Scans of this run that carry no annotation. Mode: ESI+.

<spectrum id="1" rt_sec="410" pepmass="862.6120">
<MZ>89.058 107.083 125.099 133.084 255.230 256.234 257.237 845.583 859.519 862.611</MZ>
<ab>0.060 0.044 0.039 0.162 1.000 0.305 0.043 0.055 0.107 0.533</ab>
</spectrum>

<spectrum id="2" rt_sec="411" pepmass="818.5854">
<MZ>133.086 171.115 255.230 256.234 337.287 517.347 577.375 637.399 757.435 818.585</MZ>
<ab>0.112 0.079 1.000 0.140 0.086 0.066 0.086 0.068 0.103 0.533</ab>
</spectrum>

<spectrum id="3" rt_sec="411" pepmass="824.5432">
<MZ>133.097 177.107 255.230 256.235 409.304 763.375 765.433 821.533 822.465 824.544</MZ>
<ab>0.024 0.022 0.040 0.031 0.025 0.023 0.024 0.024 0.024 1.000</ab>
</spectrum>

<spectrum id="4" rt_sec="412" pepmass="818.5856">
<MZ>133.083 255.231 256.234 337.284 457.333 698.418 757.438 801.557 815.486 818.583</MZ>
<ab>0.112 1.000 0.112 0.086 0.086 0.082 0.199 0.086 0.089 0.907</ab>
</spectrum>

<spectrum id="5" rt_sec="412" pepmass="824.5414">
<MZ>89.059 133.085 171.121 177.111 185.135 255.234 256.237 595.319 820.505 824.544</MZ>
<ab>0.024 0.071 0.023 0.031 0.028 0.026 0.038 0.042 0.022 1.000</ab>
</spectrum>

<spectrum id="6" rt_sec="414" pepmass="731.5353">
<MZ>89.058 133.085 255.230 256.234 311.274 431.314 551.350 671.404 713.500 731.533</MZ>
<ab>0.075 0.071 1.000 0.166 0.048 0.040 0.041 0.059 0.085 0.209</ab>
</spectrum>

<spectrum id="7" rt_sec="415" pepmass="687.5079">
<MZ>89.059 133.085 255.230 256.234 669.479 670.480 687.505</MZ>
<ab>0.048 0.074 1.000 0.142 0.089 0.036 0.134</ab>
</spectrum>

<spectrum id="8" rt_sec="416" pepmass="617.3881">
<MZ>243.939 245.935 287.948 289.942 393.968 413.976 475.991 540.006 558.015 617.387</MZ>
<ab>0.099 0.156 0.097 0.112 0.132 0.118 0.147 0.293 0.135 1.000</ab>
</spectrum>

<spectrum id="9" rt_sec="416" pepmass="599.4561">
<MZ>89.059 255.230 256.234 581.426 582.431 599.456</MZ>
<ab>0.031 1.000 0.152 0.202 0.069 0.151</ab>
</spectrum>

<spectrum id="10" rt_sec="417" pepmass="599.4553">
<MZ>89.058 133.085 255.230 256.233 581.427 582.429 599.456</MZ>
<ab>0.043 0.047 1.000 0.152 0.125 0.064 0.117</ab>
</spectrum>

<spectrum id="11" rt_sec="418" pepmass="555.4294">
<MZ>89.059 133.085 255.230 256.234 537.398 538.400 553.338 555.433</MZ>
<ab>0.041 0.046 1.000 0.193 0.139 0.031 0.108 0.079</ab>
</spectrum>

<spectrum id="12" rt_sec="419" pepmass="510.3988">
<MZ>89.059 142.936 255.231 256.232 493.373 494.380 507.294 510.399</MZ>
<ab>0.035 0.042 1.000 0.154 0.218 0.042 0.057 0.109</ab>
</spectrum>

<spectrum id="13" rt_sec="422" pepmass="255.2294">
<MZ>81.070 83.083 109.080 133.103 147.095 167.144 211.148 212.222 239.151 255.232</MZ>
<ab>0.027 0.024 0.018 0.017 0.036 0.032 0.032 0.024 0.033 1.000</ab>
</spectrum>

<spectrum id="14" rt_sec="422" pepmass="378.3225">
<MZ>81.068 84.087 133.080 243.196 255.231 256.232 257.236 321.239 361.296 362.295</MZ>
<ab>0.067 0.060 0.056 0.037 1.000 0.232 0.052 0.056 0.130 0.051</ab>
</spectrum>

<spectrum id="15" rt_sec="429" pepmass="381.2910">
<MZ>81.063 95.082 121.097 135.115 161.131 165.094 257.224 259.220 260.228 329.300</MZ>
<ab>0.676 0.919 0.757 0.703 0.892 0.919 0.703 1.000 0.730 0.730</ab>
</spectrum>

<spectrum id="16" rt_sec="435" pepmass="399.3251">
<MZ>109.102 121.061 173.081 175.110 201.128 201.173 255.181 360.256 365.059 399.322</MZ>
<ab>0.069 0.135 0.075 0.083 0.075 0.075 0.066 0.107 0.071 1.000</ab>
</spectrum>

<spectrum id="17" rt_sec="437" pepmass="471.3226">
<MZ>110.064 169.161 219.206 229.192 233.224 264.721 295.262 357.274 413.314 435.379</MZ>
<ab>0.553 0.723 0.702 0.553 1.000 0.723 0.872 0.808 0.936 0.574</ab>
</spectrum>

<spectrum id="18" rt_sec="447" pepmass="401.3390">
<MZ>81.071 100.086 109.062 110.064 148.083 343.308 381.346 383.283 383.327 401.340</MZ>
<ab>0.114 0.090 0.199 0.108 0.090 0.099 0.151 0.093 0.178 1.000</ab>
</spectrum>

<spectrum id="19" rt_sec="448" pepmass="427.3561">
<MZ>83.084 149.094 163.110 165.089 166.092 177.090 191.105 203.105 205.119 427.356</MZ>
<ab>0.060 0.053 0.053 1.000 0.114 0.051 0.063 0.048 0.113 0.894</ab>
</spectrum>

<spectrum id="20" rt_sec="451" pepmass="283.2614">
<MZ>85.027 95.087 97.059 125.090 128.112 135.118 161.093 213.160 229.132 283.263</MZ>
<ab>0.089 0.109 0.068 0.095 0.065 0.098 0.068 0.086 0.092 1.000</ab>
</spectrum>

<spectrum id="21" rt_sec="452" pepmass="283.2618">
<MZ>97.099 109.093 121.105 214.171 281.278 283.263</MZ>
<ab>0.063 0.045 0.082 0.054 0.048 1.000</ab>
</spectrum>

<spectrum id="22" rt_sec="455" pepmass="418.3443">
<MZ>137.058 138.064 149.090 177.088 191.107 400.335 401.296 401.334 402.350 418.344</MZ>
<ab>0.349 0.173 0.079 0.151 0.072 1.000 0.081 0.261 0.097 0.077</ab>
</spectrum>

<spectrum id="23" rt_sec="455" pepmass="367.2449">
<MZ>112.084 135.086 147.111 185.134 199.106 236.172 339.200 365.247 365.290 367.243</MZ>
<ab>0.070 0.067 0.158 0.088 0.091 0.094 0.094 0.079 0.225 1.000</ab>
</spectrum>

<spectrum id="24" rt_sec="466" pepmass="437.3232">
<MZ>93.068 98.983 121.098 139.035 147.111 259.224 421.474 435.294 435.357 437.323</MZ>
<ab>0.019 0.136 0.021 0.017 0.014 0.017 0.013 0.017 0.022 1.000</ab>
</spectrum>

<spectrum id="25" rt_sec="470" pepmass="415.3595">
<MZ>125.128 151.073 152.077 165.089 177.090 191.104 205.118 309.277 310.280 415.355</MZ>
<ab>0.037 1.000 0.124 0.042 0.069 0.222 0.047 0.056 0.031 0.110</ab>
</spectrum>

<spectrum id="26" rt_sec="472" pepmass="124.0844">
<MZ>79.056 82.063 83.057 124.084</MZ>
<ab>0.023 0.032 0.029 1.000</ab>
</spectrum>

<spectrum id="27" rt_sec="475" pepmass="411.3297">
<MZ>107.083 109.098 121.101 123.113 243.179 261.219 353.304 395.337 409.368 411.326</MZ>
<ab>0.080 0.087 0.094 0.101 0.082 0.089 0.084 0.082 0.087 1.000</ab>
</spectrum>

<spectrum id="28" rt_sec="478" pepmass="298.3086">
<MZ>97.099 256.263 257.265 298.311</MZ>
<ab>0.034 0.552 0.102 1.000</ab>
</spectrum>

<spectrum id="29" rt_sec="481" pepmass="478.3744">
<MZ>135.084 200.133 283.262 284.269 311.294 312.295 338.252 416.276 450.349 475.232</MZ>
<ab>0.042 0.039 1.000 0.118 0.245 0.043 0.040 0.039 0.040 0.039</ab>
</spectrum>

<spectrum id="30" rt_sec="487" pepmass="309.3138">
<MZ>81.070 83.083 95.085 109.096 111.107 121.099 184.942 239.234 291.312 309.315</MZ>
<ab>0.051 0.069 0.074 0.040 0.041 0.041 0.054 0.065 0.065 1.000</ab>
</spectrum>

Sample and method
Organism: Homo sapiens
Mass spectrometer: maXis
Study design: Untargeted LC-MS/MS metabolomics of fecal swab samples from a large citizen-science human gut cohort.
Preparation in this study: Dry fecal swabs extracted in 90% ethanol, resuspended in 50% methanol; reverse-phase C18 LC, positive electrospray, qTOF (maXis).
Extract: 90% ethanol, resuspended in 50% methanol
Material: feces
Clinical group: unhealthy (not otherwise specified)
Dataset: AmericanGut3K dataset
